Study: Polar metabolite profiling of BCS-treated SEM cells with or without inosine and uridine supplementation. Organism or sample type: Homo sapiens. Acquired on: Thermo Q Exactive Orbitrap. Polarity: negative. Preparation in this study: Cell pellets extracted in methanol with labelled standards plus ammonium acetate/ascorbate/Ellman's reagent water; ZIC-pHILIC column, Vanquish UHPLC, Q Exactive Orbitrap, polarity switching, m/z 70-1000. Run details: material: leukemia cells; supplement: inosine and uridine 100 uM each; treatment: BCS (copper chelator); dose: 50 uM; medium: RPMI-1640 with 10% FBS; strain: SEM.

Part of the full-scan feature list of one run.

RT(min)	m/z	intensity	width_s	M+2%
13.28	193.025	3.4e4	43	-
13.28	315.036	3.2e4	19	-
13.28	346.042	2.8e4	14	-
13.28	197.980	2.7e4	11	-
13.28	258.008	2.6e4	13	-
13.28	424.054	2.5e4	10	-
13.30	351.057	2.3e5	5	-
13.30	175.018	1.2e5	57	-
13.30	175.019	9.7e4	10	-
13.30	533.078	5.2e4	23	-
13.30	294.974	4.4e4	31	-
13.30	175.087	4.1e4	12	-
13.30	333.841	3.7e4	14	-
13.30	241.218	3.6e4	29	-
13.32	80.965	8.6e5	24	-
13.32	210.973	8.5e4	154	-
13.32	394.944	5.1e4	12	-
13.32	197.997	3.5e4	17	-
13.32	135.046	3.1e4	7	-
13.32	234.948	3.0e4	14	-
13.32	365.009	2.7e4	25	-
13.32	219.042	2.6e4	17	-
13.32	425.038	2.5e4	8	-
13.32	102.020	2.4e4	11	-
13.34	516.966	4.7e4	12	-
13.34	151.041	3.1e4	45	-
13.34	334.998	2.9e4	18	-
13.36	197.010	1.2e5	19	-
13.36	389.985	3.9e4	80	-
13.36	100.012	3.1e4	22	-
13.38	129.021	1.5e6	10	-
13.38	276.044	7.6e4	22	-
13.38	433.062	6.7e4	84	-
13.38	291.072	5.3e4	13	-
13.38	156.003	2.5e4	7	-
13.40	227.021	1.7e5	39	-
13.40	153.114	1.2e5	23	-
13.40	184.026	3.1e4	19	-
13.40	398.017	2.7e4	19	-
13.40	222.983	2.4e4	13	-
13.42	403.052	3.6e4	49	-
13.42	92.027	3.3e4	16	-
13.42	217.977	3.3e4	52	-
13.42	199.098	2.9e4	7	-
13.44	359.026	7.9e4	18	-
13.44	431.047	6.6e4	30	-
13.44	273.061	5.8e4	19	-
13.44	220.147	2.9e4	36	-
13.44	155.036	2.6e4	7	-
13.44	313.878	2.6e4	11	-
13.46	385.042	5.7e4	29	-
13.46	280.903	4.1e4	60	-
13.46	437.057	3.0e4	12	-
13.46	260.873	3.0e4	18	-
13.46	134.917	2.8e4	31	-
13.46	567.065	2.2e4	16	-
13.48	288.950	5.8e4	77	-
13.48	157.052	3.6e4	37	-
13.48	265.148	2.9e4	22	-
13.48	128.012	2.9e4	18	-
13.48	365.994	2.8e4	27	-
13.48	381.031	1.9e4	8	-
13.50	393.031	6.3e4	19	-
13.50	166.045	3.6e4	53	-
13.50	121.001	2.6e4	11	-
13.50	312.036	2.3e4	10	-
13.52	331.031	3.2e5	89	-
13.52	145.099	6.4e4	25	-
13.52	211.019	3.3e4	41	-
13.52	243.180	2.1e4	23	-
13.54	239.141	2.9e4	64	-
13.56	395.046	4.1e4	18	-
13.56	188.021	2.9e4	15	-
13.56	276.932	2.8e4	43	-
13.56	228.014	2.8e4	11	-
13.56	269.030	2.8e4	17	-
13.56	293.997	2.6e4	10	-
13.56	314.887	2.3e4	5	-
13.60	282.993	4.2e4	57	-
13.60	442.962	2.3e4	8	-
13.62	80.965	7.9e5	17	-
13.62	315.000	5.8e4	27	-
13.62	332.034	5.0e4	90	-
13.62	198.987	3.4e4	135	-
13.62	197.997	3.0e4	86	-
13.62	391.052	2.9e4	15	-
13.62	311.004	2.8e4	19	-
13.62	341.073	2.5e4	19	-
13.62	337.061	2.2e4	13	-
13.62	274.950	2.1e4	12	-
13.64	259.009	2.0e5	18	-
13.64	124.005	4.2e4	153	-
13.64	135.021	3.3e4	70	-
13.64	370.042	3.3e4	12	-
13.64	180.031	3.0e4	35	-
13.64	442.017	3.0e4	19	-
13.64	445.062	2.9e4	23	-
13.64	244.987	2.7e4	21	-
13.66	273.025	1.8e5	29	-
13.66	380.047	6.6e4	19	-
